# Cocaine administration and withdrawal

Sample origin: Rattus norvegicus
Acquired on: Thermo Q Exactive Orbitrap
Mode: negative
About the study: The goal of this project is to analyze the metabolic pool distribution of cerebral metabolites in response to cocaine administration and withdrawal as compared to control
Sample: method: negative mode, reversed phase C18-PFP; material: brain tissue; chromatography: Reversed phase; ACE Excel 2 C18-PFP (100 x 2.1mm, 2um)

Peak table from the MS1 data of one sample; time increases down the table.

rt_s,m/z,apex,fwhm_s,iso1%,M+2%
339,359.4,1.9e5,2,35,5
339,618.9,1.1e5,2,38,16
339,927.8,6.5e4,3,63,-
339,658.8,5.8e4,2,-,-
340,478.3,1.6e6,2,23,5
340,363.2,5.5e5,2,26,6
340,295.3,2.8e5,2,15,-
340,289.2,1.1e5,2,17,8
340,956.9,7.1e4,1,-,-
340,275.3,3.4e5,2,23,-
340,257.3,1.6e5,2,20,4
340,219.2,1.2e5,2,15,-
340,392.7,7.6e4,4,-,-
340,662.9,6.4e4,5,-,-
340,349.0,5.7e4,2,20,-
341,297.3,1.1e6,2,19,-
341,568.0,7.8e5,2,34,7
341,554.1,5.6e5,2,23,5
341,452.3,7.8e5,2,24,4
341,618.0,9.6e4,2,-,-
341,407.3,6.7e4,2,32,-
341,945.2,6.5e4,3,48,-
342,594.0,1.7e5,2,31,10
342,843.5,7.1e4,3,-,-
343,868.1,1.4e5,6,45,-
343,580.1,1.3e5,2,-,-
343,335.4,8.0e4,3,38,-
344,297.3,1.4e6,2,20,5
344,251.3,7.9e4,4,16,-
344,561.7,6.4e4,4,-,-
345,478.3,7.5e6,2,25,5
345,957.1,1.1e6,2,43,17
345,956.4,2.2e5,2,-,-
345,979.5,6.6e4,2,55,25
345,618.1,4.9e5,2,33,8
345,604.1,3.4e5,2,22,6
345,695.4,2.6e5,2,42,18
346,796.6,7.8e4,4,-,-
347,882.1,1.8e5,8,-,-
347,843.6,8.5e4,4,-,-
347,663.7,6.2e4,6,-,-
347,594.0,1.1e6,2,28,7
347,580.0,7.2e5,2,30,8
347,593.4,1.5e5,2,-,-
347,492.3,1.4e5,2,38,7
347,346.4,1.1e5,23,-,-
347,323.4,8.6e4,3,-,-
347,663.0,7.8e4,11,-,-
347,433.3,7.7e4,2,30,-
348,389.2,3.4e6,2,25,4
348,283.3,1.6e6,2,20,3
348,301.3,1.2e6,2,21,4
348,315.2,4.2e5,2,28,6
348,418.7,4.0e5,1,17,9
348,407.0,3.7e5,2,23,9
348,375.0,3.6e5,1,21,4
348,297.3,1.3e5,2,-,-
348,417.5,7.0e4,2,-,-
348,406.3,7.0e4,3,-,-
348,374.5,7.0e4,3,-,-
348,239.3,6.8e4,2,13,-
348,403.3,5.8e4,4,-,-
348,751.6,5.6e4,3,27,-
348,796.1,1.4e5,5,-,-
348,664.0,6.2e4,4,36,-
349,869.2,1.2e5,11,-,-
349,927.9,6.5e4,8,-,-
349,883.1,1.2e5,7,-,-
349,282.4,6.2e4,8,-,-
350,350.0,1.3e5,2,-,-
350,643.9,6.2e4,3,-,-
350,227.3,6.3e4,2,18,-
350,630.0,5.7e4,2,34,-
350,277.3,2.8e6,2,20,-
350,365.2,9.5e5,2,25,4
350,350.9,8.1e5,2,16,6
350,394.7,7.2e5,2,17,-
350,259.3,7.1e5,2,21,1
350,253.3,2.6e5,2,-,-
350,291.3,2.1e5,3,29,-
350,382.9,1.5e5,2,31,-
350,393.8,1.1e5,3,-,-
350,273.3,7.9e4,3,22,-
350,326.8,6.0e4,2,-,-
350,370.9,5.9e4,2,30,-
350,91.0,5.7e4,3,-,-
351,868.2,2.3e5,10,-,-
351,570.1,1.1e5,2,29,-
351,556.1,1.1e5,2,34,-
351,831.6,6.5e4,25,77,-
351,786.4,1.2e5,7,-,-
353,311.4,7.5e6,2,21,3
353,881.5,8.8e4,7,-,-
353,623.1,6.4e4,2,54,-
353,787.4,6.0e4,8,-,-
355,253.2,3.1e6,2,19,-
355,326.9,6.9e5,2,22,-
355,370.8,6.5e5,2,15,-
355,326.2,9.1e4,3,-,-
355,620.0,5.7e4,2,37,-
